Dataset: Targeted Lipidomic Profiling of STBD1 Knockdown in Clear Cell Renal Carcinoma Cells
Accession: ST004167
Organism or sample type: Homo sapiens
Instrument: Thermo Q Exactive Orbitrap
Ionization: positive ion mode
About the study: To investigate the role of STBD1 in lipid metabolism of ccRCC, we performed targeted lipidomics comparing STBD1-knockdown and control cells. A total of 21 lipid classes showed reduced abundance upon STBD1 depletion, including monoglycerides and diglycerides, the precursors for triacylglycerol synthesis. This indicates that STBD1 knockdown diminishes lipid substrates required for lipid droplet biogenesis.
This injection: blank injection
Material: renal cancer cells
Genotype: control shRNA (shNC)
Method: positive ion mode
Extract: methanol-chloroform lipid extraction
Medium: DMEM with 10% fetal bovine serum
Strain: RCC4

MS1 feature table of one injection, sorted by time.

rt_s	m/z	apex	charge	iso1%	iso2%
1231	832.821	3.6e4	-	-	-
1231	583.880	3.5e4	-	-	-
1231	582.863	3.1e4	-	-	-
1231	515.892	3.1e4	-	-	-
1231	718.838	3.0e4	-	-	-
1231	305.157	2.7e4	-	-	-
1231	923.815	2.6e4	-	-	-
1231	787.841	2.5e4	-	-	-
1231	379.917	2.1e4	-	-	-
1231	641.837	2.1e4	-	-	-
1231	429.319	2.0e4	-	-	-
1231	310.236	1.9e4	-	-	-
1231	357.227	1.7e4	-	-	-
1232	566.889	3.5e5	1	9	4
1232	498.902	3.3e5	1	8	-
1232	702.864	3.1e5	-	-	-
1232	634.877	3.1e5	1	9	-
1232	770.852	2.7e5	1	14	-
1232	974.815	1.4e5	-	-	-
1232	1042.802	1.0e5	1	20	-
1232	760.822	9.2e4	-	-	-
1232	828.811	9.0e4	-	-	-
1232	896.798	7.2e4	-	-	-
1232	424.897	7.1e4	-	-	-
1232	964.786	6.7e4	-	-	-
1232	1246.766	5.1e4	-	-	-
1232	261.131	4.9e4	-	-	-
1232	1168.749	4.7e4	-	-	-
1232	1100.760	4.3e4	-	-	-
1232	560.872	3.8e4	-	-	-
1232	443.335	2.8e4	-	-	-
1232	922.799	2.4e4	-	-	-
1232	651.867	2.3e4	-	-	-
1232	352.246	2.1e4	-	-	-
1232	1036.784	1.9e4	-	-	-
1232	704.869	1.8e4	-	-	-
1234	838.839	2.6e5	1	11	-
1234	906.827	2.1e5	1	16	-
1234	294.939	1.1e5	-	-	-
1234	1110.790	9.7e4	-	-	-
1234	1178.778	6.2e4	-	-	-
1234	1032.774	5.6e4	-	-	-
1234	1314.755	4.1e4	-	-	-
1234	232.116	4.0e4	-	-	-
1234	762.822	3.2e4	-	-	-
1234	786.826	2.6e4	-	-	-
1234	540.890	2.6e4	-	-	-
1234	867.819	2.5e4	-	-	-
1234	966.784	2.3e4	-	-	-
1234	408.919	2.0e4	-	-	-
1234	1304.725	2.0e4	-	-	-
1236	608.878	3.7e4	-	-	-
1236	696.847	3.5e4	-	-	-
1236	764.836	2.9e4	-	-	-
1236	1252.722	1.9e4	-	-	-
1237	640.833	9.3e4	-	-	-
1237	453.168	8.2e4	1	28	-
1237	844.795	6.4e4	1	22	-
1237	912.783	6.4e4	1	27	-
1237	1048.759	4.1e4	-	-	-
1237	1116.745	2.6e4	-	-	-
1237	834.766	2.4e4	-	-	-
1237	766.781	2.2e4	-	-	-
1237	970.743	2.1e4	-	-	-
1237	1184.731	2.1e4	-	-	-
1239	300.896	1.4e5	-	-	-
1239	368.883	1.2e5	-	-	-
1239	504.858	1.1e5	-	-	-
1239	572.846	1.1e5	1	11	-
1239	436.871	1.0e5	-	-	-
1239	232.908	9.3e4	-	-	-
1239	708.821	8.3e4	-	-	-
1239	776.808	7.6e4	-	-	-
1239	980.771	4.5e4	-	-	-
1239	494.829	2.8e4	-	-	-
1239	698.792	2.8e4	-	-	-
1239	562.817	2.6e4	-	-	-
1239	442.827	2.5e4	-	-	-
1239	646.790	2.4e4	-	-	-
1239	426.842	2.0e4	-	-	-
1239	358.854	1.7e4	-	-	-
1239	918.739	1.7e4	-	-	-
1241	406.255	2.8e4	-	-	-
1241	374.839	2.8e4	-	-	-
1241	510.814	2.5e4	-	-	-
1241	362.866	2.4e4	-	-	-
1241	578.803	2.1e4	-	-	-
1241	630.805	2.1e4	-	-	-
1241	782.765	1.9e4	-	-	-
1241	902.754	1.8e4	-	-	-
1242	306.852	6.7e4	-	-	-
1242	284.870	2.7e4	-	-	-
1242	714.778	1.9e4	-	-	-
1242	290.867	1.8e4	-	-	-
1244	430.854	2.2e4	-	-	-
1244	328.834	1.9e4	-	-	-
1245	458.862	1.7e4	-	-	-
